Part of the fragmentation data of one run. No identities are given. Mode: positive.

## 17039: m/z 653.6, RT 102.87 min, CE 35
moz <- c(201.1, 215.1, 219.0, 355.2, 369.3, 383.3, 384.3, 401.1, 635.5, 636.5)
I <- c(0.35, 0.19, 0.19, 0.30, 0.20, 1.00, 0.36, 0.30, 0.18, 0.19)

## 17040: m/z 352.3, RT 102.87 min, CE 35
moz <- c(299.3, 317.4, 334.6, 335.4)
I <- c(0.03, 0.06, 0.14, 1.00)

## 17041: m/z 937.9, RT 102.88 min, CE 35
moz <- c(417.0, 418.1, 419.2, 431.1, 432.1, 433.1, 435.1, 436.2, 450.0, 686.3)
I <- c(0.84, 1.00, 0.30, 0.54, 0.71, 0.36, 0.22, 0.16, 0.15, 0.24)

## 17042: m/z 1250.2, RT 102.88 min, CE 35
moz <- c(729.1, 743.4, 763.2, 981.4, 995.6, 997.9, 1217.7, 1233.7, 1234.3, 1249.9)
I <- c(0.15, 0.14, 0.17, 0.82, 0.91, 0.10, 0.18, 1.00, 0.34, 0.12)

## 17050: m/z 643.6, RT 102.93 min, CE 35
moz <- c(301.2, 327.3, 335.3, 336.3, 352.8, 510.4, 527.5, 539.5, 555.6, 625.5)
I <- c(0.33, 0.17, 1.00, 0.20, 0.19, 0.19, 0.19, 0.19, 0.24, 0.96)

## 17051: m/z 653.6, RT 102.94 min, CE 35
moz <- c(201.0, 215.0, 218.9, 333.2, 355.2, 383.2, 384.3, 401.1, 635.6, 636.6)
I <- c(0.21, 0.19, 0.16, 0.16, 0.23, 1.00, 0.26, 0.23, 0.15, 0.38)

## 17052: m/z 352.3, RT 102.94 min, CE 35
moz <- c(299.3, 317.3, 334.4, 335.3)
I <- c(0.02, 0.07, 0.10, 1.00)

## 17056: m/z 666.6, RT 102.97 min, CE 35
moz <- c(311.4, 458.9, 555.6, 593.5, 604.5, 618.5, 621.3, 631.3, 649.3, 649.9)
I <- c(0.28, 0.13, 0.17, 0.20, 0.16, 0.19, 0.22, 0.14, 1.00, 0.23)

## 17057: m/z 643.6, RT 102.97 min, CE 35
moz <- c(323.1, 335.3, 336.5, 544.5, 555.1, 562.2, 583.4, 599.4, 625.5, 626.3)
I <- c(0.16, 0.50, 0.21, 0.17, 0.13, 0.24, 0.25, 0.33, 1.00, 0.22)

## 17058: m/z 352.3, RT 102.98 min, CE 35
moz <- c(317.2, 334.6, 335.3)
I <- c(0.07, 0.14, 1.00)

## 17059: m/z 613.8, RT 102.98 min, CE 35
moz <- c(267.2, 355.3, 356.0, 357.0, 358.0, 564.2, 567.3, 577.6, 595.3, 596.3)
I <- c(0.28, 0.25, 0.48, 0.48, 0.44, 0.37, 0.34, 0.23, 1.00, 0.39)

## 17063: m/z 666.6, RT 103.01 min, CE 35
moz <- c(389.3, 393.3, 435.5, 501.4, 519.3, 535.3, 593.5, 607.2, 649.0, 649.6)
I <- c(0.34, 0.42, 0.49, 0.34, 0.76, 0.36, 0.74, 0.36, 0.71, 1.00)

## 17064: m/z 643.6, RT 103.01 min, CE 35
moz <- c(308.7, 335.4, 336.5, 370.6, 479.3, 573.3, 585.5, 594.4, 625.4, 626.4)
I <- c(0.18, 0.59, 0.35, 0.17, 0.16, 0.22, 0.28, 0.40, 1.00, 0.24)

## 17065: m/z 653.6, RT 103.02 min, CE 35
moz <- c(201.0, 215.1, 341.1, 355.4, 369.3, 383.3, 389.2, 401.1, 634.7, 635.5)
I <- c(0.29, 0.22, 0.13, 0.19, 0.14, 1.00, 0.29, 0.45, 0.27, 0.76)

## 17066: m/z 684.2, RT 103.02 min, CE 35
moz <- c(267.0, 325.1, 341.0, 355.0, 358.6, 373.3, 429.0, 625.5, 665.6, 666.5)
I <- c(0.05, 0.06, 0.44, 0.16, 0.04, 0.05, 1.00, 0.21, 0.08, 0.09)

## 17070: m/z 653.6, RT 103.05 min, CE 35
moz <- c(201.0, 215.0, 369.3, 373.3, 383.3, 389.1, 401.2, 407.1, 634.7, 635.6)
I <- c(0.29, 0.24, 0.20, 0.21, 1.00, 0.22, 0.41, 0.20, 0.25, 0.78)

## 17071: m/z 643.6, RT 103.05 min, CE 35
moz <- c(309.4, 327.2, 437.4, 477.2, 535.3, 577.0, 595.2, 609.2, 626.4, 627.2)
I <- c(0.25, 0.57, 0.20, 0.22, 0.25, 0.28, 0.21, 0.26, 1.00, 0.83)

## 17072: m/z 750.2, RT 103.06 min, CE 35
moz <- c(533.7, 587.5, 661.3, 663.6, 665.4, 682.4, 689.4, 700.1, 731.4, 732.3)
I <- c(0.14, 0.19, 0.23, 0.15, 0.16, 0.14, 0.16, 0.25, 1.00, 0.14)

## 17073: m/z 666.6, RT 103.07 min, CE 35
moz <- c(311.4, 355.1, 582.9, 601.4, 605.5, 619.0, 619.6, 637.1, 650.4, 651.3)
I <- c(0.18, 0.26, 0.16, 0.25, 0.18, 0.17, 0.23, 0.23, 1.00, 0.21)

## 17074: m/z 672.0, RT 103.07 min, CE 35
moz <- c(490.3, 513.4, 597.2, 613.3, 625.1, 627.4, 635.6, 636.5, 653.5, 654.8)
I <- c(0.15, 0.17, 0.26, 0.28, 0.23, 0.16, 0.20, 0.16, 1.00, 0.21)

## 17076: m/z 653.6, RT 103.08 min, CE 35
moz <- c(201.0, 355.3, 369.2, 371.3, 383.4, 389.3, 401.3, 608.4, 634.8, 635.5)
I <- c(0.17, 0.16, 0.20, 0.14, 1.00, 0.17, 0.24, 0.12, 0.19, 0.63)

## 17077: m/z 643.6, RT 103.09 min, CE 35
moz <- c(309.5, 335.4, 570.2, 577.3, 581.3, 595.4, 599.4, 613.2, 626.4, 627.4)
I <- c(0.43, 0.52, 0.42, 0.48, 0.40, 0.69, 0.44, 0.40, 1.00, 0.76)

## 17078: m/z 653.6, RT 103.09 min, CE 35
moz <- c(201.0, 355.1, 369.2, 383.3, 384.4, 389.2, 401.2, 402.3, 635.7, 636.5)
I <- c(0.23, 0.37, 0.14, 1.00, 0.28, 0.20, 0.33, 0.17, 0.14, 0.32)

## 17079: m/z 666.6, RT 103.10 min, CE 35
moz <- c(311.4, 601.3, 605.4, 618.7, 619.6, 622.6, 632.7, 637.2, 650.5, 651.4)
I <- c(0.28, 0.23, 0.17, 0.16, 0.29, 0.33, 0.20, 0.16, 1.00, 0.24)

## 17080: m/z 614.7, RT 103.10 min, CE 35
moz <- c(307.3, 357.1, 359.0, 415.3, 533.5, 551.2, 565.2, 572.3, 596.3, 597.3)
I <- c(0.18, 0.18, 0.14, 0.17, 0.15, 0.20, 0.22, 0.16, 0.53, 1.00)

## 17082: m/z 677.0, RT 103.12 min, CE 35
moz <- c(280.3, 283.2, 396.8, 589.3, 609.2, 617.4, 618.5, 640.6, 658.6, 659.4)
I <- c(0.17, 0.16, 0.17, 0.24, 0.22, 0.26, 0.18, 0.23, 1.00, 0.31)

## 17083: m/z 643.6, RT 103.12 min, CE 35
moz <- c(335.5, 336.6, 341.3, 389.3, 559.3, 577.1, 581.2, 595.1, 626.6, 627.3)
I <- c(0.48, 0.30, 0.31, 0.44, 0.31, 0.33, 0.31, 0.38, 0.47, 1.00)

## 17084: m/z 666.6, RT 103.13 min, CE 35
moz <- c(311.3, 583.5, 587.3, 601.4, 605.4, 619.4, 622.4, 626.6, 632.4, 650.6)
I <- c(0.14, 0.12, 0.13, 0.30, 0.38, 0.19, 0.13, 0.12, 0.22, 1.00)

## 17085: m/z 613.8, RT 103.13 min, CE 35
moz <- c(307.3, 356.1, 357.2, 358.2, 441.3, 553.1, 564.3, 567.9, 595.4, 596.8)
I <- c(0.32, 0.24, 0.54, 0.47, 0.21, 0.23, 0.33, 0.35, 1.00, 0.27)

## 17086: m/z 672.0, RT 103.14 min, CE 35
moz <- c(365.6, 411.2, 497.4, 608.3, 613.5, 625.8, 635.8, 639.4, 653.6, 654.8)
I <- c(0.21, 0.20, 0.20, 0.24, 0.29, 0.26, 0.24, 0.22, 1.00, 0.38)

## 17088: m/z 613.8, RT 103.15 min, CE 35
moz <- c(356.1, 357.1, 358.2, 532.1, 539.5, 546.6, 550.3, 567.7, 595.4, 596.3)
I <- c(0.46, 0.64, 0.75, 0.34, 0.32, 0.53, 0.39, 0.34, 1.00, 0.54)

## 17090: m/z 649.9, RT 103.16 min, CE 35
moz <- c(443.3, 537.3, 589.3, 591.3, 593.4, 594.4, 603.6, 613.5, 631.4, 632.7)
I <- c(0.09, 0.18, 0.18, 0.13, 0.41, 0.10, 0.13, 0.09, 0.64, 1.00)

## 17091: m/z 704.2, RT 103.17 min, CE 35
moz <- c(399.1, 409.3, 589.0, 615.2, 641.4, 643.6, 654.6, 657.9, 685.6, 686.5)
I <- c(0.13, 0.15, 0.16, 0.13, 0.27, 0.32, 0.30, 0.27, 1.00, 0.41)

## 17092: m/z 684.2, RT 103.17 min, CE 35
moz <- c(266.9, 325.0, 341.0, 355.0, 373.2, 428.9, 625.5, 638.1, 665.4, 666.1)
I <- c(0.06, 0.10, 0.50, 0.20, 0.07, 1.00, 0.30, 0.08, 0.11, 0.07)

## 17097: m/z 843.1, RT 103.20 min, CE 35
moz <- c(340.2, 537.7, 539.9, 585.2, 625.6, 681.1, 798.5, 807.3, 824.5, 825.8)
I <- c(0.41, 0.59, 0.64, 0.65, 0.38, 0.43, 0.62, 0.47, 0.63, 1.00)

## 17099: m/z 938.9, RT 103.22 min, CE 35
moz <- c(374.2, 416.7, 417.6, 625.5, 626.5, 644.0, 761.4, 838.5, 864.9, 880.0)
I <- c(0.28, 0.30, 0.32, 0.69, 0.72, 1.00, 0.25, 0.37, 0.31, 0.25)

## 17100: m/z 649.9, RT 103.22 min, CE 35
moz <- c(330.4, 353.2, 385.2, 435.4, 575.3, 589.4, 593.3, 613.6, 631.5, 632.6)
I <- c(0.13, 0.16, 0.16, 0.12, 0.12, 0.24, 0.23, 0.16, 0.82, 1.00)

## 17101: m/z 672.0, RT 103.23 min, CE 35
moz <- c(408.3, 425.5, 509.2, 583.4, 588.2, 613.6, 625.7, 636.2, 653.5, 654.9)
I <- c(0.25, 0.30, 0.29, 0.24, 0.29, 0.32, 0.31, 0.36, 1.00, 0.35)

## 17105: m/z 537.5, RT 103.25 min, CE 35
moz <- c(281.3, 282.2, 298.7, 299.4, 519.4)
I <- c(1.00, 0.30, 0.02, 0.24, 0.10)

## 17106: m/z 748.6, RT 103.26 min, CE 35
moz <- c(359.0, 510.1, 541.3, 603.7, 674.5, 687.9, 717.4, 729.6, 730.5, 731.5)
I <- c(0.30, 0.27, 0.28, 0.27, 0.28, 0.45, 0.81, 0.40, 1.00, 0.43)

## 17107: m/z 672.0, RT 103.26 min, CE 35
moz <- c(381.4, 527.4, 611.3, 625.4, 635.3, 637.4, 644.5, 653.5, 654.5, 655.3)
I <- c(0.13, 0.13, 0.14, 0.18, 0.28, 0.12, 0.12, 1.00, 0.23, 0.20)

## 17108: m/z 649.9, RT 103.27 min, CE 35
moz <- c(443.5, 519.5, 537.2, 547.4, 561.1, 589.3, 593.3, 603.4, 631.4, 632.6)
I <- c(0.12, 0.11, 0.09, 0.09, 0.25, 0.10, 0.31, 0.12, 0.57, 1.00)

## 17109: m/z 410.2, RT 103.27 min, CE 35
moz <- c(144.8, 189.0, 205.2, 209.2, 280.3, 349.9, 374.3, 378.4, 391.3, 392.3)
I <- c(0.13, 0.17, 0.19, 0.13, 0.13, 0.14, 0.14, 0.35, 1.00, 0.56)

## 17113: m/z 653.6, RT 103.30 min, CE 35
moz <- c(201.0, 355.2, 373.3, 383.3, 384.4, 389.3, 401.2, 573.3, 605.4, 636.3)
I <- c(0.36, 0.32, 0.15, 1.00, 0.26, 0.16, 0.25, 0.16, 0.37, 0.62)

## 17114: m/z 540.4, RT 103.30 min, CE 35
moz <- c(282.2, 283.3, 288.2, 327.1, 477.2, 480.3, 491.2, 509.3, 522.3, 523.1)
I <- c(0.07, 0.06, 0.05, 1.00, 0.08, 0.03, 0.04, 0.05, 0.08, 0.29)

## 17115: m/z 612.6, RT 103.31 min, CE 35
moz <- c(355.0, 356.1, 357.1, 545.2, 549.4, 563.3, 567.1, 576.8, 594.5, 595.3)
I <- c(0.66, 0.20, 1.00, 0.19, 0.30, 0.24, 0.21, 0.24, 0.65, 0.33)

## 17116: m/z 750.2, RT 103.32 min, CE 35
moz <- c(647.3, 675.6, 676.5, 682.6, 691.5, 700.4, 704.5, 717.3, 731.4, 732.6)
I <- c(0.24, 0.22, 0.23, 0.25, 0.30, 0.29, 0.35, 0.23, 1.00, 0.57)

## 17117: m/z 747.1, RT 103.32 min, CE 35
moz <- c(547.5, 616.5, 627.9, 659.7, 683.7, 686.6, 687.5, 697.2, 728.9, 729.5)
I <- c(0.24, 0.24, 0.34, 0.24, 0.27, 0.29, 0.23, 0.52, 0.83, 1.00)

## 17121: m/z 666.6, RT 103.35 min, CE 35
moz <- c(255.3, 447.5, 493.5, 565.3, 579.3, 593.3, 607.3, 618.4, 635.5, 649.4)
I <- c(0.27, 0.25, 0.27, 0.32, 0.31, 0.57, 0.34, 0.28, 0.63, 1.00)

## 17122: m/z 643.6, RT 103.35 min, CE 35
moz <- c(313.4, 335.4, 336.4, 339.4, 397.4, 453.5, 528.4, 585.8, 594.2, 625.5)
I <- c(0.22, 0.40, 0.35, 0.25, 0.23, 0.23, 0.26, 0.31, 0.23, 1.00)

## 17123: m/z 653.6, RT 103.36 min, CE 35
moz <- c(201.0, 215.0, 219.0, 355.3, 383.2, 384.3, 389.2, 401.4, 605.2, 636.6)
I <- c(0.33, 0.37, 0.27, 0.49, 1.00, 0.49, 0.28, 0.29, 0.31, 0.60)

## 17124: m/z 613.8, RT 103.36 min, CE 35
moz <- c(267.1, 282.2, 356.2, 357.1, 357.8, 381.1, 483.4, 550.0, 564.1, 595.4)
I <- c(0.18, 0.17, 0.27, 0.26, 0.39, 0.17, 0.19, 0.42, 0.22, 1.00)

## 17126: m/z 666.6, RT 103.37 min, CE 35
moz <- c(311.3, 475.1, 534.2, 589.0, 599.4, 603.1, 617.3, 621.1, 635.4, 648.3)
I <- c(0.25, 0.23, 0.24, 0.28, 0.30, 0.43, 1.00, 0.23, 0.49, 0.98)

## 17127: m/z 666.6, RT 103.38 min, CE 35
moz <- c(311.4, 417.2, 435.5, 483.5, 551.2, 586.3, 607.2, 621.4, 635.3, 649.6)
I <- c(0.21, 0.28, 0.22, 0.21, 0.22, 0.26, 0.25, 0.23, 0.20, 1.00)

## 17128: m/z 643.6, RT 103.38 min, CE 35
moz <- c(335.4, 461.6, 475.7, 527.2, 539.4, 594.2, 598.1, 607.4, 625.4, 626.6)
I <- c(0.65, 0.15, 0.17, 0.20, 0.16, 0.17, 0.26, 0.24, 1.00, 0.15)

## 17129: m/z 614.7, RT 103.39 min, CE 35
moz <- c(307.3, 415.2, 491.2, 533.1, 551.2, 565.2, 578.7, 583.2, 596.3, 597.2)
I <- c(0.39, 0.50, 0.26, 0.24, 0.28, 0.66, 0.27, 0.36, 0.48, 1.00)

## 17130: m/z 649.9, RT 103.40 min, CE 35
moz <- c(389.3, 572.9, 575.2, 587.7, 589.4, 593.4, 613.5, 615.3, 631.3, 632.7)
I <- c(0.13, 0.11, 0.14, 0.18, 0.22, 0.19, 0.15, 0.12, 0.88, 1.00)

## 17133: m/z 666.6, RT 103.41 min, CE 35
moz <- c(337.3, 389.3, 479.3, 495.4, 593.1, 607.6, 609.4, 635.5, 636.3, 649.5)
I <- c(0.30, 0.22, 0.24, 0.27, 0.36, 0.35, 0.29, 0.35, 0.22, 1.00)

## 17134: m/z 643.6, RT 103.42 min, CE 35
moz <- c(211.0, 335.5, 336.6, 511.3, 583.5, 585.8, 608.1, 611.8, 625.4, 626.1)
I <- c(0.19, 0.75, 0.37, 0.15, 0.17, 0.29, 0.20, 0.22, 1.00, 0.31)

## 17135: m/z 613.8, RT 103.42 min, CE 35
moz <- c(355.0, 356.0, 357.0, 358.1, 532.5, 539.3, 564.3, 572.7, 595.4, 596.2)
I <- c(0.36, 0.35, 0.36, 0.27, 0.23, 0.18, 0.23, 0.18, 1.00, 0.46)

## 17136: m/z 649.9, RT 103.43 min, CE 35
moz <- c(419.3, 561.2, 589.3, 591.3, 593.0, 603.4, 606.4, 613.4, 631.3, 632.7)
I <- c(0.14, 0.15, 0.24, 0.21, 0.17, 0.17, 0.12, 0.14, 0.87, 1.00)

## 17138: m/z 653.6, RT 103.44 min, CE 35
moz <- c(201.1, 215.0, 355.4, 383.3, 389.3, 401.3, 579.2, 621.4, 634.8, 635.6)
I <- c(0.27, 0.23, 0.19, 1.00, 0.25, 0.50, 0.19, 0.26, 0.42, 0.65)

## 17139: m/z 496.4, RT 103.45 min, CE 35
moz <- c(184.5, 283.1, 439.3, 440.3, 447.3, 451.4, 454.9, 465.3, 478.4, 479.1)
I <- c(0.03, 1.00, 0.04, 0.10, 0.04, 0.03, 0.03, 0.08, 0.18, 0.72)

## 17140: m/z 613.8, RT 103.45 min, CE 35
moz <- c(356.0, 357.0, 358.0, 550.2, 553.5, 564.4, 567.1, 577.4, 595.4, 596.4)
I <- c(0.32, 0.20, 0.34, 0.26, 0.26, 0.41, 0.34, 0.23, 1.00, 0.44)

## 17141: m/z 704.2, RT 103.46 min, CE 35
moz <- c(349.0, 615.5, 640.4, 643.5, 654.4, 658.3, 660.8, 667.7, 685.6, 686.5)
I <- c(0.17, 0.22, 0.19, 0.25, 0.34, 0.21, 0.21, 0.26, 1.00, 0.52)

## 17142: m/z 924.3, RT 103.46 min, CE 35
moz <- c(319.2, 388.9, 624.4, 663.4, 695.4, 791.7, 801.6, 818.4, 905.0, 905.9)
I <- c(0.66, 0.75, 0.80, 0.57, 0.55, 0.57, 0.77, 0.54, 0.50, 1.00)

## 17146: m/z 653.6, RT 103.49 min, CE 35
moz <- c(200.9, 215.1, 355.2, 383.3, 401.3, 406.7, 603.3, 607.3, 635.3, 635.9)
I <- c(0.14, 0.18, 0.17, 1.00, 0.30, 0.18, 0.14, 0.12, 0.79, 0.36)

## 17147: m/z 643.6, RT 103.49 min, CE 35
moz <- c(283.2, 309.2, 353.3, 371.3, 572.6, 577.5, 595.2, 598.6, 626.4, 627.5)
I <- c(0.29, 0.57, 0.28, 0.30, 0.32, 0.35, 0.28, 0.34, 1.00, 0.96)

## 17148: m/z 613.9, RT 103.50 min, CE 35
moz <- c(282.2, 355.0, 357.1, 358.0, 564.2, 567.4, 568.3, 595.0, 595.6, 596.5)
I <- c(0.36, 0.34, 0.37, 0.54, 0.69, 0.38, 0.45, 0.32, 1.00, 0.37)

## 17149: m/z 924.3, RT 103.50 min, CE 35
moz <- c(471.6, 567.4, 659.8, 709.5, 863.6, 865.8, 874.6, 887.7, 905.5, 907.9)
I <- c(0.59, 0.57, 0.64, 0.61, 0.57, 0.65, 0.56, 1.00, 0.83, 0.59)

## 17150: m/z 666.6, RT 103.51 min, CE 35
moz <- c(310.4, 534.3, 573.2, 587.3, 601.4, 609.3, 619.5, 623.2, 650.4, 651.5)
I <- c(0.27, 0.15, 0.14, 0.16, 0.34, 0.25, 0.65, 0.18, 1.00, 0.17)

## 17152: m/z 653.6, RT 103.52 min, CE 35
moz <- c(215.1, 355.2, 369.2, 383.3, 389.0, 401.3, 604.4, 621.3, 634.6, 635.4)
I <- c(0.18, 0.17, 0.20, 0.93, 0.18, 0.30, 0.18, 0.18, 0.16, 1.00)

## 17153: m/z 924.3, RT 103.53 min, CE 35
moz <- c(623.6, 665.3, 680.7, 691.6, 839.4, 860.9, 877.7, 880.4, 893.7, 906.6)
I <- c(0.66, 0.61, 0.64, 0.56, 1.00, 0.62, 0.77, 0.55, 0.62, 0.65)

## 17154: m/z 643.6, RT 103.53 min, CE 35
moz <- c(309.3, 523.1, 539.2, 573.9, 581.0, 586.6, 595.2, 597.8, 626.4, 627.4)
I <- c(0.19, 0.19, 0.18, 0.21, 0.22, 0.18, 0.21, 0.17, 1.00, 0.21)

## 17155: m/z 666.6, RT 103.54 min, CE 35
moz <- c(311.4, 473.3, 587.3, 594.3, 601.4, 605.2, 619.3, 622.5, 650.5, 651.6)
I <- c(0.21, 0.16, 0.28, 0.13, 0.17, 0.30, 0.34, 0.41, 1.00, 0.15)

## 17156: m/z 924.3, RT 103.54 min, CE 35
moz <- c(559.5, 664.2, 779.1, 821.3, 826.9, 860.6, 866.7, 879.0, 894.9, 905.6)
I <- c(0.63, 0.53, 1.00, 0.53, 0.52, 0.84, 0.75, 0.86, 0.46, 0.53)

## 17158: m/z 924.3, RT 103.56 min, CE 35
moz <- c(370.9, 711.8, 765.7, 769.5, 792.0, 859.5, 865.7, 889.9, 906.7, 907.6)
I <- c(0.48, 0.64, 0.46, 0.74, 0.52, 0.66, 0.51, 0.75, 1.00, 0.59)

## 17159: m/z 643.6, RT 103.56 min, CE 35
moz <- c(327.3, 335.4, 336.5, 531.2, 586.2, 587.3, 595.2, 612.8, 626.3, 627.3)
I <- c(0.39, 0.24, 0.36, 0.25, 0.33, 0.25, 0.32, 0.54, 1.00, 0.69)

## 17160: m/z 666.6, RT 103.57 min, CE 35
moz <- c(310.3, 311.4, 587.3, 601.4, 605.1, 619.5, 622.7, 649.7, 650.5, 651.3)
I <- c(0.40, 0.22, 0.28, 0.32, 0.59, 0.46, 0.81, 0.19, 1.00, 0.48)

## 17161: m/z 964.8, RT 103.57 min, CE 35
moz <- c(420.0, 421.4, 633.5, 636.5, 643.0, 643.9, 654.4, 803.2, 810.8, 946.7)
I <- c(0.39, 0.56, 0.41, 0.43, 0.37, 0.76, 0.44, 0.50, 0.38, 1.00)

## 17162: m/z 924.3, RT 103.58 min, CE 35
moz <- c(505.4, 615.5, 673.5, 818.5, 822.6, 823.8, 866.0, 868.0, 907.8, 908.6)
I <- c(0.21, 0.25, 0.25, 0.25, 0.19, 0.31, 0.30, 0.61, 1.00, 0.60)

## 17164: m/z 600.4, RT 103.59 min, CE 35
moz <- c(221.1, 237.2, 352.2, 463.3, 507.7, 508.4, 551.0, 581.5, 582.4, 583.3)
I <- c(0.27, 0.27, 0.64, 0.16, 0.16, 0.39, 0.33, 0.42, 1.00, 0.33)

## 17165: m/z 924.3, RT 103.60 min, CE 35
moz <- c(443.9, 477.6, 699.3, 721.4, 738.6, 740.2, 754.4, 811.1, 864.9, 907.7)
I <- c(0.93, 0.82, 0.88, 0.90, 0.69, 0.61, 0.72, 0.64, 0.61, 1.00)

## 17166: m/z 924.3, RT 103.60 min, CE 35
moz <- c(534.7, 639.6, 653.5, 822.9, 837.1, 863.9, 865.7, 867.6, 889.5, 907.7)
I <- c(0.24, 0.27, 0.23, 0.30, 0.40, 0.79, 0.32, 0.39, 0.31, 1.00)

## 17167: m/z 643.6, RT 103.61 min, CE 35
moz <- c(309.2, 335.1, 336.2, 519.3, 586.9, 595.3, 608.6, 613.3, 626.3, 627.2)
I <- c(0.23, 0.22, 0.26, 0.28, 0.22, 0.35, 0.30, 0.34, 0.94, 1.00)

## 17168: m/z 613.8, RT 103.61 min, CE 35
moz <- c(323.2, 357.2, 358.1, 546.1, 564.4, 567.8, 578.4, 582.2, 595.4, 596.4)
I <- c(0.25, 0.55, 0.29, 0.18, 0.20, 0.35, 0.26, 0.27, 1.00, 0.47)

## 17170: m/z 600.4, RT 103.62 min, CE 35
moz <- c(221.2, 237.2, 352.3, 392.4, 489.6, 507.4, 508.4, 520.4, 582.4, 583.4)
I <- c(0.22, 0.15, 0.43, 0.16, 0.16, 0.26, 0.50, 0.42, 1.00, 0.22)

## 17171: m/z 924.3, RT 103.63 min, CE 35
moz <- c(480.1, 664.8, 693.6, 793.6, 794.4, 825.6, 839.6, 843.7, 865.2, 867.6)
I <- c(0.48, 0.70, 0.70, 0.68, 0.62, 0.64, 0.64, 0.76, 0.47, 1.00)

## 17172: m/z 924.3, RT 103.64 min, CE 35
moz <- c(377.6, 491.4, 545.2, 763.5, 838.0, 858.4, 862.0, 867.7, 879.8, 907.6)
I <- c(0.23, 0.22, 0.23, 0.28, 0.31, 0.35, 0.25, 0.22, 0.28, 1.00)

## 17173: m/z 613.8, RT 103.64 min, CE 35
moz <- c(177.2, 356.2, 357.1, 358.1, 440.9, 525.4, 551.4, 578.2, 595.4, 596.5)
I <- c(0.30, 0.36, 0.57, 0.42, 0.29, 0.40, 0.37, 0.29, 1.00, 0.60)

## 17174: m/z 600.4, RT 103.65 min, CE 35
moz <- c(221.1, 353.4, 499.2, 509.5, 513.5, 521.5, 543.6, 555.1, 583.3, 584.3)
I <- c(0.14, 0.45, 0.14, 0.16, 0.17, 0.13, 0.25, 0.19, 1.00, 0.17)

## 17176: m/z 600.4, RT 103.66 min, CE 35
moz <- c(221.1, 299.2, 352.3, 507.2, 508.4, 519.7, 520.4, 581.3, 582.4, 583.2)
I <- c(0.21, 0.20, 0.59, 0.17, 0.67, 0.14, 0.45, 0.20, 1.00, 0.14)

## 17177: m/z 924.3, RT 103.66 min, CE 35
moz <- c(447.3, 685.4, 769.9, 825.0, 827.8, 857.5, 892.7, 906.5, 907.7, 908.7)
I <- c(0.41, 0.46, 0.51, 0.47, 0.78, 0.56, 0.43, 0.43, 1.00, 0.44)

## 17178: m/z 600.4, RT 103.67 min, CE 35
moz <- c(313.3, 345.4, 353.1, 509.4, 521.4, 527.5, 541.4, 543.4, 555.3, 583.3)
I <- c(0.18, 0.11, 0.15, 0.24, 0.24, 0.11, 0.11, 0.13, 0.11, 1.00)

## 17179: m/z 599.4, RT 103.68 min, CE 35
moz <- c(221.1, 281.1, 357.0, 365.3, 377.3, 391.3, 489.4, 507.4, 563.4, 581.4)
I <- c(0.18, 0.08, 0.08, 0.09, 0.07, 0.09, 0.08, 1.00, 0.10, 0.75)

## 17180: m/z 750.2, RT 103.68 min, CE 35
moz <- c(591.3, 607.3, 687.4, 689.5, 690.3, 700.8, 713.7, 719.4, 731.4, 732.6)
I <- c(0.19, 0.19, 0.25, 0.48, 0.20, 0.24, 0.36, 0.24, 1.00, 0.41)

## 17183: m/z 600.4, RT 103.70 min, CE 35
moz <- c(220.9, 265.1, 352.2, 353.4, 377.4, 487.4, 507.3, 509.5, 521.4, 583.4)
I <- c(0.24, 0.12, 0.20, 0.24, 0.13, 0.12, 0.13, 0.38, 0.15, 1.00)

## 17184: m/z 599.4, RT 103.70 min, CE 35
moz <- c(221.1, 281.3, 365.3, 377.3, 391.3, 441.3, 507.4, 525.3, 563.3, 581.4)
I <- c(0.17, 0.14, 0.06, 0.11, 0.08, 0.12, 1.00, 0.12, 0.12, 0.65)

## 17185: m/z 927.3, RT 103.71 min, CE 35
moz <- c(633.7, 691.1, 729.5, 838.5, 867.9, 879.3, 880.9, 892.0, 908.6, 909.5)
I <- c(0.31, 0.31, 0.30, 0.38, 0.35, 0.29, 0.33, 0.29, 1.00, 0.41)

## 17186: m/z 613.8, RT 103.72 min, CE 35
moz <- c(349.4, 356.4, 357.2, 358.2, 550.1, 553.4, 555.3, 564.4, 595.5, 596.2)
I <- c(0.46, 0.55, 0.54, 0.53, 0.69, 0.71, 0.70, 0.95, 1.00, 0.48)

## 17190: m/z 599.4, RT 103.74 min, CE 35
moz <- c(221.0, 299.2, 371.1, 391.3, 441.5, 489.3, 507.4, 525.3, 563.4, 581.4)
I <- c(0.16, 0.07, 0.05, 0.07, 0.09, 0.07, 1.00, 0.08, 0.08, 0.58)

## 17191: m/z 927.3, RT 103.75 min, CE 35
moz <- c(419.5, 432.4, 593.4, 615.8, 627.4, 682.1, 700.5, 827.4, 869.9, 909.8)
I <- c(0.45, 0.64, 0.53, 0.40, 0.37, 0.39, 0.48, 0.51, 0.62, 1.00)

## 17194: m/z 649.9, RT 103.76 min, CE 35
moz <- c(529.5, 561.2, 573.3, 588.9, 589.6, 593.3, 613.5, 616.5, 631.4, 632.5)
I <- c(0.11, 0.15, 0.11, 0.18, 0.11, 0.41, 0.19, 0.21, 0.85, 1.00)

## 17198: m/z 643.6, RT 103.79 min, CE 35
moz <- c(335.4, 336.6, 355.2, 470.6, 555.4, 576.3, 599.9, 608.3, 625.3, 626.4)
I <- c(0.58, 0.19, 0.25, 0.27, 0.20, 0.25, 0.20, 0.25, 1.00, 0.27)

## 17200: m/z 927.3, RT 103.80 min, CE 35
moz <- c(531.5, 575.5, 595.3, 671.5, 810.2, 823.8, 824.7, 839.3, 842.1, 908.4)
I <- c(0.45, 0.45, 0.62, 0.87, 0.42, 0.42, 0.44, 0.45, 0.46, 1.00)

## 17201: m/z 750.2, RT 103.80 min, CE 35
moz <- c(403.0, 479.6, 665.2, 687.8, 689.3, 701.3, 719.1, 731.5, 732.5, 749.9)
I <- c(0.29, 0.32, 0.50, 0.45, 0.36, 0.54, 0.30, 1.00, 0.63, 0.29)

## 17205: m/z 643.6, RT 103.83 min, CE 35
moz <- c(267.3, 327.3, 335.5, 371.9, 495.1, 509.4, 514.9, 601.4, 625.4, 626.3)
I <- c(0.17, 0.43, 0.87, 0.19, 0.18, 0.17, 0.19, 0.19, 1.00, 0.34)

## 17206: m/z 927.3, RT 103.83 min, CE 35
moz <- c(586.2, 646.4, 676.4, 789.8, 823.6, 843.7, 852.9, 882.8, 908.6, 909.5)
I <- c(0.19, 0.33, 0.31, 0.26, 0.21, 0.31, 0.30, 0.40, 1.00, 0.60)

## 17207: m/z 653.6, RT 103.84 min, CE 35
moz <- c(201.0, 215.1, 219.0, 355.3, 369.3, 383.3, 384.3, 389.3, 401.4, 636.3)
I <- c(0.20, 0.15, 0.15, 0.19, 0.16, 1.00, 0.30, 0.18, 0.21, 0.40)

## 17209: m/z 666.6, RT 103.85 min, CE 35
moz <- c(311.2, 433.3, 599.3, 603.1, 603.8, 617.6, 630.5, 648.5, 649.3, 666.6)
I <- c(0.73, 0.23, 0.45, 0.54, 0.53, 0.89, 0.37, 1.00, 0.42, 0.24)

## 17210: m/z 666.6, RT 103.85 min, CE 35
moz <- c(311.2, 476.8, 505.3, 519.4, 535.2, 593.4, 600.3, 607.6, 621.4, 649.4)
I <- c(0.17, 0.12, 0.18, 0.18, 0.13, 0.15, 0.18, 0.15, 0.24, 1.00)

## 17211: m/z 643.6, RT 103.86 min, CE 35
moz <- c(307.2, 335.5, 379.2, 409.0, 569.3, 576.4, 585.5, 597.7, 625.5, 626.3)
I <- c(0.17, 0.74, 0.23, 0.16, 0.22, 0.17, 0.33, 0.26, 1.00, 0.21)

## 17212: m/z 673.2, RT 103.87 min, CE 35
moz <- c(423.1, 459.3, 513.4, 591.3, 605.5, 609.3, 623.3, 654.2, 655.2, 656.2)
I <- c(0.26, 0.33, 0.31, 0.40, 0.36, 0.28, 0.47, 0.67, 1.00, 0.29)

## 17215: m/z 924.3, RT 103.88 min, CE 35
moz <- c(573.2, 642.7, 714.5, 779.4, 807.6, 864.6, 890.4, 905.8, 906.9, 909.1)
I <- c(0.35, 0.35, 0.32, 0.37, 0.46, 0.62, 0.45, 1.00, 0.61, 0.32)

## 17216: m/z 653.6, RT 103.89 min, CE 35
moz <- c(215.0, 323.2, 355.4, 383.3, 389.2, 407.0, 437.1, 590.2, 604.1, 635.5)
I <- c(0.15, 0.18, 0.17, 1.00, 0.23, 0.14, 0.14, 0.15, 0.24, 0.72)

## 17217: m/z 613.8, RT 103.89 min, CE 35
moz <- c(356.2, 357.1, 358.1, 539.4, 553.4, 564.3, 569.6, 581.5, 595.6, 596.7)
I <- c(0.32, 0.37, 0.47, 0.20, 0.35, 0.26, 0.17, 0.25, 1.00, 0.39)

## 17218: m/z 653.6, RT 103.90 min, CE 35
moz <- c(356.3, 369.4, 383.3, 384.3, 389.2, 400.9, 573.4, 587.5, 605.1, 636.4)
I <- c(0.26, 0.27, 1.00, 0.37, 0.27, 0.38, 0.35, 0.35, 0.30, 0.87)

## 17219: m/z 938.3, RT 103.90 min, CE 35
moz <- c(417.3, 451.6, 458.0, 492.2, 681.8, 686.0, 792.6, 864.1, 919.7, 920.6)
I <- c(1.00, 0.28, 0.35, 0.29, 0.31, 0.33, 0.51, 0.43, 0.74, 0.32)

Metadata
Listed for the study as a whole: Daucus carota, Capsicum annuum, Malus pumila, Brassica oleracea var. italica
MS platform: LTQ-FT (Thermo Fisher Scientific)
Sample: organism: Daucus carota; isolate: KDRI2022_SE62_KP003; tissue: root
Study: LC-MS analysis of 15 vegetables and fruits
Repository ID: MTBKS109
